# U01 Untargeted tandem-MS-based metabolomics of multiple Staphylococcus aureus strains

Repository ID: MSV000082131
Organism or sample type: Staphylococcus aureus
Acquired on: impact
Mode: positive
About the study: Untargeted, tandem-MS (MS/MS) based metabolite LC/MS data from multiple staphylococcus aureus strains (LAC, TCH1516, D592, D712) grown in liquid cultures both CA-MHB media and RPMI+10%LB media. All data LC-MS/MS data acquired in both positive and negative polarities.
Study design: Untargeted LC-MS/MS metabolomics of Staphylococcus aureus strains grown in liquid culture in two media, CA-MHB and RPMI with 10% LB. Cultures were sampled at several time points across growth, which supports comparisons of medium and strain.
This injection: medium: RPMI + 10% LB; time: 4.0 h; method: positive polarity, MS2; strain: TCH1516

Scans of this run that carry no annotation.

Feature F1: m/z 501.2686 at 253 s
(215.139,1.00) / (136.075,0.58) / (169.136,0.50) / (230.112,0.46) / (197.129,0.34) / (181.097,0.32) / (292.129,0.30) / (155.082,0.24) / (468.243,0.22) / (127.085,0.21) / (226.117,0.20) / (213.090,0.16) / (258.110,0.14) / (421.173,0.12)

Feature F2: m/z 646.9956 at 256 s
(428.211,1.00) / (331.161,0.60) / (266.125,0.56) / (226.119,0.47) / (395.230,0.45) / (363.176,0.41) / (278.148,0.37) / (296.159,0.36) / (616.826,0.34) / (558.287,0.31) / (419.715,0.30) / (235.118,0.29) / (628.293,0.29) / (120.080,0.28)

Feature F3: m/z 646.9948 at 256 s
(428.215,1.00) / (331.162,0.75) / (266.125,0.57) / (363.180,0.56) / (296.162,0.48) / (226.121,0.47) / (278.150,0.41) / (195.115,0.38) / (405.725,0.37) / (616.831,0.35) / (323.172,0.35) / (120.080,0.35) / (419.717,0.35) / (628.295,0.32)

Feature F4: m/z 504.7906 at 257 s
(230.113,1.00) / (226.120,0.84) / (468.243,0.56) / (339.201,0.55) / (213.090,0.46) / (197.130,0.26) / (325.191,0.26) / (231.117,0.23) / (469.252,0.22) / (438.274,0.22) / (215.140,0.18) / (101.073,0.16) / (115.087,0.15) / (133.062,0.15)

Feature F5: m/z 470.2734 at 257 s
(229.156,1.00) / (217.132,0.37) / (155.081,0.26) / (245.126,0.25) / (284.122,0.15) / (120.082,0.15) / (342.205,0.13) / (468.285,0.12) / (183.148,0.12) / (397.214,0.11) / (410.256,0.11) / (376.223,0.10) / (110.069,0.09) / (167.117,0.09)

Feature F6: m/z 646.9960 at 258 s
(428.211,1.00) / (331.161,0.69) / (266.127,0.58) / (120.081,0.47) / (363.179,0.47) / (226.118,0.46) / (419.720,0.45) / (195.113,0.39) / (296.160,0.38) / (628.292,0.36) / (235.120,0.36) / (616.834,0.35) / (315.149,0.31) / (155.090,0.30)

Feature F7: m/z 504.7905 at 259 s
(229.096,1.00) / (184.077,0.54) / (230.110,0.24) / (226.119,0.14) / (183.093,0.11) / (213.089,0.10) / (339.199,0.08) / (188.071,0.07) / (231.116,0.07) / (169.133,0.07) / (468.252,0.06) / (130.063,0.05) / (197.127,0.05) / (212.103,0.04)

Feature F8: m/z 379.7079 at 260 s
(217.133,1.00) / (245.129,0.43) / (199.107,0.37) / (183.112,0.27) / (229.117,0.27) / (143.116,0.24) / (344.178,0.23) / (227.103,0.22) / (171.114,0.20) / (218.135,0.19) / (118.084,0.19) / (120.079,0.18) / (268.164,0.17) / (169.095,0.12)

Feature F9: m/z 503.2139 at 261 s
(229.097,1.00) / (184.075,0.54) / (183.090,0.17) / (230.103,0.14) / (130.064,0.07) / (188.069,0.06) / (185.080,0.06) / (257.087,0.05) / (199.109,0.05) / (231.105,0.04) / (146.061,0.04) / (226.121,0.04) / (468.246,0.04) / (255.151,0.03)

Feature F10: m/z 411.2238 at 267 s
(169.133,1.00) / (215.138,0.39) / (167.081,0.26) / (195.074,0.24) / (197.129,0.22) / (155.081,0.17) / (367.234,0.16) / (338.134,0.15) / (272.161,0.13) / (84.046,0.09) / (127.085,0.09) / (170.136,0.08) / (213.087,0.08) / (241.080,0.08)

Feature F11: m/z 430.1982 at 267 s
(380.665,1.00) / (316.145,0.48) / (381.164,0.42) / (430.199,0.32) / (287.154,0.31) / (330.138,0.31) / (423.194,0.26) / (365.185,0.20) / (129.103,0.20) / (310.158,0.19) / (407.205,0.19) / (278.154,0.15) / (173.131,0.14) / (383.228,0.13)

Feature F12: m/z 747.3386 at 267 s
(244.166,1.00) / (747.338,0.94) / (357.111,0.38) / (245.168,0.12) / (147.114,0.11) / (226.154,0.11) / (260.060,0.07) / (229.153,0.07) / (358.114,0.07) / (232.060,0.06) / (129.102,0.06) / (217.132,0.06) / (488.287,0.05) / (359.111,0.04)

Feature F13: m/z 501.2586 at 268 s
(230.113,1.00) / (155.082,0.34) / (183.149,0.31) / (337.223,0.27) / (213.087,0.26) / (233.128,0.22) / (245.127,0.19) / (365.215,0.18) / (261.121,0.15) / (229.153,0.12) / (136.077,0.12) / (252.133,0.12) / (301.196,0.11) / (408.191,0.11)

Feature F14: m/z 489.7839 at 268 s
(229.155,1.00) / (226.119,0.78) / (340.163,0.63) / (326.205,0.56) / (173.127,0.35) / (453.247,0.32) / (327.212,0.20) / (116.070,0.19) / (227.120,0.19) / (247.156,0.19) / (230.158,0.15) / (115.089,0.11) / (275.143,0.10) / (198.123,0.10)

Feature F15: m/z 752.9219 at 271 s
(215.140,1.00) / (340.163,0.40) / (453.246,0.28) / (226.119,0.26) / (653.360,0.26) / (638.354,0.21) / (425.255,0.14) / (635.352,0.13) / (620.340,0.13) / (308.197,0.12) / (216.142,0.11) / (654.363,0.11) / (316.186,0.10) / (537.303,0.10)

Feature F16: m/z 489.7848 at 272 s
(229.155,1.00) / (226.118,0.65) / (340.162,0.57) / (173.129,0.55) / (326.206,0.48) / (116.070,0.28) / (453.243,0.23) / (198.122,0.23) / (183.146,0.18) / (134.073,0.18) / (341.156,0.17) / (247.157,0.16) / (243.109,0.14) / (312.164,0.14)

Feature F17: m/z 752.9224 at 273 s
(215.139,1.00) / (340.161,0.42) / (453.245,0.30) / (226.119,0.25) / (653.363,0.24) / (638.350,0.20) / (316.187,0.13) / (216.145,0.12) / (540.279,0.10) / (654.363,0.09) / (620.340,0.09) / (636.348,0.09) / (537.299,0.09) / (409.239,0.09)

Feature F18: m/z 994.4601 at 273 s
(376.187,1.00) / (261.123,0.75) / (619.279,0.56) / (994.457,0.50) / (618.289,0.50) / (233.129,0.31) / (505.204,0.24) / (879.396,0.21) / (506.193,0.19) / (591.283,0.19) / (489.272,0.19) / (358.135,0.18) / (620.277,0.16) / (601.262,0.16)

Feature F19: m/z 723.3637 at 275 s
(527.281,1.00) / (673.340,0.75) / (226.122,0.56) / (323.173,0.51) / (205.119,0.47) / (395.228,0.46) / (212.139,0.44) / (397.162,0.44) / (269.105,0.38) / (380.170,0.37) / (528.288,0.35) / (296.159,0.30) / (235.118,0.29) / (278.152,0.28)

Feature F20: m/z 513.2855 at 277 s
(245.115,1.00) / (342.180,0.46) / (455.264,0.44) / (217.133,0.34) / (171.149,0.25) / (427.269,0.22) / (472.290,0.21) / (120.080,0.20) / (195.112,0.15) / (358.211,0.14) / (246.118,0.14) / (456.266,0.11) / (486.270,0.10) / (209.092,0.10)

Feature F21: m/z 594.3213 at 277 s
(594.323,1.00) / (481.243,0.51) / (482.243,0.19) / (334.173,0.07) / (183.149,0.07) / (229.153,0.05) / (245.126,0.05) / (435.222,0.05) / (155.082,0.05) / (217.134,0.04) / (365.180,0.04) / (335.177,0.03) / (244.160,0.03) / (300.118,0.03)

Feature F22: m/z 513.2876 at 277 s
(245.115,1.00) / (342.181,0.41) / (455.264,0.38) / (217.133,0.31) / (171.149,0.24) / (120.081,0.24) / (427.269,0.19) / (472.291,0.17) / (195.112,0.14) / (358.211,0.12) / (246.119,0.11) / (456.268,0.10) / (343.184,0.09) / (209.092,0.08)

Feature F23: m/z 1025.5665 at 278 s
(827.425,1.00) / (1025.560,0.69) / (828.427,0.44) / (781.455,0.44) / (583.322,0.34) / (782.458,0.19) / (829.430,0.11) / (455.265,0.11) / (584.327,0.10) / (653.398,0.09) / (342.179,0.08) / (245.114,0.06) / (373.172,0.05) / (783.463,0.05)

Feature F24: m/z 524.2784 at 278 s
(245.115,1.00) / (425.209,0.89) / (171.150,0.72) / (455.263,0.39) / (342.182,0.37) / (425.713,0.31) / (427.267,0.28) / (217.134,0.27) / (120.080,0.27) / (376.681,0.27) / (472.290,0.26) / (508.252,0.20) / (426.210,0.19) / (480.257,0.18)

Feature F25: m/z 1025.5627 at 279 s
(827.429,1.00) / (1025.564,0.65) / (781.460,0.42) / (828.432,0.40) / (583.324,0.35) / (782.465,0.17) / (829.434,0.11) / (584.327,0.11) / (455.266,0.10) / (653.403,0.09) / (342.181,0.07) / (245.115,0.06) / (373.172,0.06) / (783.465,0.05)

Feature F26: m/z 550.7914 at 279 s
(230.114,1.00) / (337.224,0.36) / (155.081,0.24) / (183.150,0.24) / (136.076,0.23) / (217.134,0.23) / (365.218,0.23) / (213.088,0.21) / (235.146,0.20) / (252.134,0.18) / (245.127,0.14) / (263.141,0.12) / (231.116,0.11) / (240.172,0.10)

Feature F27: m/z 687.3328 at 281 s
(229.155,1.00) / (217.083,0.24) / (534.221,0.21) / (212.103,0.17) / (440.250,0.17) / (230.158,0.11) / (167.081,0.08) / (288.121,0.07) / (309.145,0.07) / (516.213,0.06) / (189.087,0.06) / (185.091,0.06) / (647.304,0.06) / (535.221,0.06)

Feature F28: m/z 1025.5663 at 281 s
(827.427,1.00) / (1025.562,0.77) / (781.460,0.45) / (828.430,0.44) / (583.322,0.36) / (782.466,0.21) / (584.326,0.15) / (829.434,0.15) / (455.263,0.13) / (342.182,0.11) / (653.402,0.09) / (245.114,0.08) / (373.170,0.07) / (783.462,0.06)

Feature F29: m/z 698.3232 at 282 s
(229.155,1.00) / (217.081,0.33) / (212.103,0.13) / (230.158,0.13) / (534.220,0.12) / (189.088,0.12) / (440.250,0.11) / (288.121,0.10) / (185.092,0.07) / (167.081,0.07) / (535.221,0.06) / (462.231,0.06) / (309.145,0.05) / (554.766,0.05)

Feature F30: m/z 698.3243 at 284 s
(229.155,1.00) / (217.081,0.40) / (212.104,0.26) / (534.224,0.20) / (440.256,0.20) / (230.159,0.17) / (288.117,0.13) / (185.091,0.12) / (189.086,0.12) / (167.079,0.10) / (309.145,0.09) / (314.154,0.08) / (183.150,0.07) / (554.770,0.07)
